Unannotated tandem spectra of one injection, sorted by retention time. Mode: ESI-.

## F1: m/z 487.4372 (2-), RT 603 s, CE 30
mz <- c(68.157, 75.514, 78.767, 84.833, 87.152, 93.271, 110.303, 118.578, 197.503, 208.339, 214.547, 215.105, 219.033, 230.683, 302.604, 341.356, 389.086, 421.911, 428.332, 431.687, 755.049)
ab <- c(25, 23, 20, 22, 25, 21, 20, 21, 20, 23, 100, 21, 21, 23, 32, 20, 23, 23, 23, 27, 22)

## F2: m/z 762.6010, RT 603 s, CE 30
mz <- c(61.987, 118.090, 120.002, 120.039, 120.890, 151.916, 153.970, 259.133, 337.749, 339.374, 425.785, 432.415, 708.378)
ab <- c(100, 4, 4, 5, 4, 4, 4, 5, 4, 5, 5, 5, 5)

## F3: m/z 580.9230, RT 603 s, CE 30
mz <- c(72.051, 81.051, 115.920, 128.142, 162.059, 210.763, 213.980, 256.889, 307.351)
ab <- c(8, 8, 9, 9, 8, 100, 9, 8, 9)

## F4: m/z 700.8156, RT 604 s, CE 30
mz <- c(51.920, 77.111, 100.932, 115.920, 158.975, 166.828, 216.910, 269.332, 319.909, 397.755, 550.849, 603.935, 675.852, 696.083)
ab <- c(21, 23, 29, 100, 39, 25, 26, 28, 25, 33, 27, 34, 26, 32)

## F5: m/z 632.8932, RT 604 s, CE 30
mz <- c(69.986, 73.043, 78.070, 100.932, 115.920, 158.975, 188.817, 240.163, 387.015, 484.972, 553.019, 553.067)
ab <- c(20, 21, 27, 51, 100, 70, 24, 27, 22, 23, 25, 28)

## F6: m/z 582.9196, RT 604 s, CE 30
mz <- c(54.039, 75.016, 80.036, 100.932, 101.099, 124.020, 135.002, 162.034, 210.189, 210.199, 212.159, 258.733, 334.797, 341.909, 363.870)
ab <- c(7, 6, 6, 13, 5, 6, 7, 5, 15, 100, 7, 6, 8, 6, 6)

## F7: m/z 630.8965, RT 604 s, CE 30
mz <- c(51.077, 69.007, 100.932, 115.920, 117.847, 158.975, 162.032, 302.245, 491.200)
ab <- c(41, 35, 100, 98, 40, 60, 45, 35, 46)

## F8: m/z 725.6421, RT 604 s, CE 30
mz <- c(80.989, 210.970, 230.021, 314.353, 348.714, 562.601)
ab <- c(8, 100, 9, 10, 8, 9)

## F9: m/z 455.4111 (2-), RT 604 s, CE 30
mz <- c(69.349, 71.362, 71.506, 84.999, 89.141, 128.998, 136.461, 141.578, 143.363, 153.070, 157.045, 162.024, 168.965, 184.283, 188.654, 192.059, 214.533, 214.542, 244.994, 255.581, 288.316, 347.359, 431.518, 455.411, 528.273, 827.060)
ab <- c(9, 9, 8, 8, 9, 8, 8, 8, 8, 9, 9, 8, 9, 10, 10, 9, 10, 42, 9, 9, 10, 9, 11, 100, 10, 9)

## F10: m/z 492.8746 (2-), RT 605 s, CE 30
mz <- c(82.576, 124.180, 130.659, 210.778, 210.790, 274.578, 301.786, 302.607, 319.748, 402.122, 485.281, 581.323, 632.404, 675.042, 763.511, 881.820, 911.788)
ab <- c(11, 10, 10, 32, 100, 10, 10, 19, 11, 11, 10, 11, 12, 11, 13, 11, 11)

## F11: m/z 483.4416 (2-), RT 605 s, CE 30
mz <- c(78.717, 84.977, 126.078, 140.552, 154.798, 167.595, 168.250, 214.543, 232.224, 302.594, 319.270, 427.676, 483.441, 516.841, 543.224, 555.197, 866.165, 890.088)
ab <- c(10, 12, 11, 12, 12, 10, 10, 51, 11, 14, 12, 12, 100, 12, 11, 11, 11, 11)

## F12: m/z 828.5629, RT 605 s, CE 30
mz <- c(76.092, 112.957, 128.009, 152.995, 162.058, 179.035, 241.012, 241.217, 288.293, 291.102, 366.983, 377.211, 725.369)
ab <- c(20, 22, 100, 28, 29, 20, 98, 99, 92, 23, 20, 34, 24)

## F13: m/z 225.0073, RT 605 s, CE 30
mz <- c(56.986, 86.056, 87.014, 87.090, 114.071, 130.160, 208.976, 225.007)
ab <- c(8, 9, 8, 8, 8, 9, 21, 100)

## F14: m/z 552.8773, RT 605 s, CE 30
mz <- c(62.887, 67.064, 91.021, 94.956, 213.845, 316.233, 456.821)
ab <- c(81, 89, 92, 87, 100, 86, 94)

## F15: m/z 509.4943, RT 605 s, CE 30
mz <- c(51.920, 59.013, 63.076, 107.051, 113.939, 198.232, 247.855, 479.482, 509.493)
ab <- c(25, 100, 26, 22, 28, 23, 22, 41, 66)

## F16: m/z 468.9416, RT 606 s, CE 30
mz <- c(55.063, 204.201, 248.294, 278.106, 425.066)
ab <- c(81, 82, 85, 79, 100)

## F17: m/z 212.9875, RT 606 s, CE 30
mz <- c(112.985, 118.923, 128.009, 168.989, 169.123, 180.906)
ab <- c(14, 31, 100, 34, 4, 5)

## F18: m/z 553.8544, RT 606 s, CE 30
mz <- c(61.987, 70.996, 98.115, 179.863)
ab <- c(100, 50, 63, 42)

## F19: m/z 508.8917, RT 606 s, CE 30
mz <- c(59.013, 63.888, 64.971, 73.902, 93.034, 99.925, 109.972, 113.094, 141.168, 150.884, 211.165, 211.185, 292.833, 305.021, 381.078, 504.533)
ab <- c(13, 9, 10, 10, 9, 10, 11, 10, 9, 9, 100, 11, 10, 11, 10, 10)

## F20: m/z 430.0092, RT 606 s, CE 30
mz <- c(100.944, 128.009, 131.094, 162.069, 189.201, 212.032, 241.953, 339.710, 381.051)
ab <- c(12, 100, 12, 15, 12, 12, 12, 13, 12)

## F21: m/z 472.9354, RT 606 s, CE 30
mz <- c(59.076, 120.083, 126.830, 157.164, 214.824, 296.909, 328.089, 438.781)
ab <- c(21, 23, 24, 21, 100, 23, 24, 23)

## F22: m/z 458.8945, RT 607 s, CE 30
mz <- c(50.897, 74.579, 75.319, 83.670, 97.334, 107.157, 111.219, 121.731, 129.267, 186.525, 205.874, 210.589, 210.598, 210.611, 227.292, 264.655, 302.586, 302.605, 331.859)
ab <- c(19, 15, 14, 15, 15, 13, 16, 14, 15, 16, 15, 18, 100, 86, 13, 16, 23, 50, 14)

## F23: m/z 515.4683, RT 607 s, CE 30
mz <- c(76.885, 84.063, 155.854, 193.237, 238.830, 429.343, 497.735)
ab <- c(85, 96, 92, 100, 83, 92, 86)

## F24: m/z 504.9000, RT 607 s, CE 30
mz <- c(62.083, 69.030, 90.039, 173.785, 346.191, 384.177, 410.330, 429.060, 485.368, 498.598, 499.978)
ab <- c(90, 78, 71, 75, 79, 81, 86, 100, 72, 79, 77)

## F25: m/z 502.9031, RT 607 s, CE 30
mz <- c(50.086, 62.686, 65.643, 91.893, 106.509, 157.862, 171.691, 302.602, 488.527)
ab <- c(18, 18, 16, 20, 20, 20, 22, 100, 22)

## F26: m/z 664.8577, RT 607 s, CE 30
mz <- c(78.902, 100.933, 115.920, 151.021, 158.975, 212.117, 271.976, 343.308)
ab <- c(10, 29, 31, 10, 36, 100, 11, 13)

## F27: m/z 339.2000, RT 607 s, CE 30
mz <- c(50.041, 61.973, 66.044, 91.120, 116.052, 122.973, 210.949, 210.959, 224.909, 335.195, 339.200)
ab <- c(3, 4, 4, 3, 4, 3, 6, 43, 3, 3, 100)

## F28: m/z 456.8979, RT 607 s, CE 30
mz <- c(72.080, 83.111, 139.040, 141.081, 168.853, 241.764, 347.162, 348.206, 361.685, 408.271)
ab <- c(82, 99, 85, 98, 92, 100, 91, 100, 96, 88)

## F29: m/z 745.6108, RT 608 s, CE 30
mz <- c(55.955, 61.041, 61.987, 65.904, 76.038, 90.099, 198.949, 210.882, 403.912, 609.105, 622.902, 633.109)
ab <- c(9, 10, 9, 9, 10, 9, 9, 100, 9, 9, 10, 10)

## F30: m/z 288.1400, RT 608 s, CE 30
mz <- c(61.984, 99.925, 179.002, 202.030, 213.872, 240.297, 245.085, 283.095)
ab <- c(14, 15, 10, 16, 10, 10, 100, 9)

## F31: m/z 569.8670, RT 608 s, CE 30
mz <- c(61.987, 124.918, 221.216, 327.387, 333.010, 334.346, 368.018, 393.461, 405.799)
ab <- c(100, 27, 30, 31, 34, 33, 31, 34, 38)

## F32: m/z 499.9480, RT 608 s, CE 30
mz <- c(50.077, 53.976, 61.987, 78.911, 105.119, 117.926, 129.895, 130.065, 178.198, 241.167, 345.355, 356.759, 393.110, 429.521, 430.201)
ab <- c(55, 62, 100, 59, 52, 55, 59, 58, 57, 60, 58, 53, 65, 60, 57)

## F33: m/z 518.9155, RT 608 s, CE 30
mz <- c(62.091, 63.914, 67.023, 80.933, 175.213, 186.956, 211.034, 274.211, 310.031, 343.146, 405.851, 425.016)
ab <- c(73, 82, 68, 73, 88, 67, 77, 71, 79, 100, 73, 95)

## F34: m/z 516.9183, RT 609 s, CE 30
mz <- c(61.890, 101.979, 123.080, 130.142, 299.315, 331.778)
ab <- c(70, 84, 95, 86, 100, 82)

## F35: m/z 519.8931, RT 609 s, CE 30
mz <- c(61.987, 162.062, 240.010, 268.110, 282.272)
ab <- c(100, 41, 36, 36, 43)

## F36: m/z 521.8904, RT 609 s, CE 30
mz <- c(61.987, 181.905, 223.272, 289.360, 296.265, 311.839)
ab <- c(100, 25, 23, 25, 23, 25)

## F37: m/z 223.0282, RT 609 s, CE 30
mz <- c(81.099, 161.884, 162.893, 168.059, 223.028)
ab <- c(3, 4, 5, 3, 100)

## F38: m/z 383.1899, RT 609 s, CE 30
mz <- c(57.933, 59.013, 99.925, 111.150, 116.923, 116.927, 126.918, 190.033, 208.808, 244.858, 324.318, 324.708, 383.190)
ab <- c(12, 15, 29, 13, 17, 90, 14, 13, 12, 13, 13, 15, 100)

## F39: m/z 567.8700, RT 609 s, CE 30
mz <- c(61.987, 100.952, 119.922, 155.033, 162.072, 212.115, 359.966, 447.071)
ab <- c(100, 21, 21, 26, 26, 23, 28, 24)

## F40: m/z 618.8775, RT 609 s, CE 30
mz <- c(82.948, 100.933, 111.024, 115.920, 158.975, 210.232, 423.703, 449.343, 477.017, 581.029)
ab <- c(5, 17, 7, 24, 16, 100, 7, 6, 7, 8)

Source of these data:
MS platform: Thermo Q Exactive HF-X Orbitrap
Study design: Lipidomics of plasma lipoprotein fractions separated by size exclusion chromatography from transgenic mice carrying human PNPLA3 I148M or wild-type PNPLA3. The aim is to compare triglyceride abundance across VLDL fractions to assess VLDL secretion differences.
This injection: method: reversed phase C30, polarity switching; run type: pooled QC; material: Blood (plasma); chromatography: Reversed phase; Thermo Accucore C30 (150 x 2.1 mm, 2.6 µm); sec fraction: QC Pool
Project: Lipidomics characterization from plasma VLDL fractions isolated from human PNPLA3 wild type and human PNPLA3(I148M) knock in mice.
